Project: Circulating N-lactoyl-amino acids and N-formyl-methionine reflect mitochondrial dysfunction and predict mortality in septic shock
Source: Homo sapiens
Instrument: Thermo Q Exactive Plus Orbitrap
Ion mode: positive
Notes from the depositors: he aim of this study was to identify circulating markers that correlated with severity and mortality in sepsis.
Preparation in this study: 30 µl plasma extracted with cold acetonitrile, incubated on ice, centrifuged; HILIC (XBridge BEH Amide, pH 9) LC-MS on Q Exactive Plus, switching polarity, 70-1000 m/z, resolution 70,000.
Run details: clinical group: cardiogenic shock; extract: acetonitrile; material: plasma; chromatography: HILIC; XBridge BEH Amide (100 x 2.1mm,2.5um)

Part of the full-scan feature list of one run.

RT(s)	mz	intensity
245	206.095	2.5e5
245	170.060	2.2e5
245	635.892	2.0e5
245	176.128	2.0e5
245	669.164	1.8e5
245	117.057	1.2e5
245	712.182	1.1e5
245	115.054	1.0e5
245	160.076	8.3e4
246	392.154	1.1e6
246	607.312	9.0e5
246	353.170	8.4e5
246	144.081	8.1e5
246	430.264	7.5e5
246	475.133	6.1e5
246	452.277	4.6e5
246	797.146	3.7e5
246	841.845	3.0e5
246	840.503	2.9e5
246	199.096	2.9e5
246	413.084	2.7e5
246	690.169	2.6e5
246	797.480	2.6e5
246	679.163	2.5e5
246	701.175	2.2e5
246	678.911	2.2e5
246	871.196	2.1e5
246	656.899	2.1e5
246	474.290	1.9e5
246	689.918	1.7e5
246	513.298	1.6e5
246	115.039	1.5e5
246	138.055	1.5e5
246	605.296	1.5e5
246	760.582	1.1e5
246	290.196	1.1e5
246	723.189	1.0e5
246	97.028	6.7e4
247	406.235	1.2e6
247	428.248	1.1e6
247	303.170	1.1e6
247	107.049	1.1e6
247	710.415	9.7e5
247	91.054	7.3e5
247	167.083	7.2e5
247	450.261	7.1e5
247	540.207	6.5e5
247	190.086	5.1e5
247	472.275	4.7e5
247	754.439	4.3e5
247	355.712	4.0e5
247	121.078	3.4e5
247	609.328	3.3e5
247	825.828	3.2e5
247	158.117	3.1e5
247	207.112	2.9e5
247	657.149	2.8e5
247	494.288	2.3e5
247	869.854	2.2e5
247	855.179	2.2e5
247	377.724	2.2e5
247	623.307	2.1e5
247	680.169	2.1e5
247	93.070	1.9e5
247	758.568	1.8e5
247	639.301	1.8e5
247	102.046	1.7e5
247	782.568	1.6e5
247	668.911	1.6e5
247	144.982	1.3e5
247	516.301	1.3e5
247	314.149	1.2e5
247	712.428	1.2e5
247	307.165	1.2e5
247	899.205	1.2e5
247	928.890	1.2e5
247	105.070	9.6e4
247	417.165	9.4e4
247	456.212	9.3e4
247	220.044	9.3e4
247	668.657	9.1e4
247	679.664	9.0e4
247	92.037	8.8e4
247	929.223	8.4e4
247	150.055	8.3e4
247	913.880	6.5e4
248	342.212	7.6e5
248	247.048	6.8e5
248	750.411	5.5e5
248	477.212	5.1e5
248	198.062	4.7e5
248	163.086	3.4e5
248	794.436	3.3e5
248	275.123	2.9e5
248	451.135	2.7e5
248	321.180	2.7e5
248	645.892	2.2e5
248	333.698	2.2e5
248	174.055	2.2e5
248	214.087	2.2e5
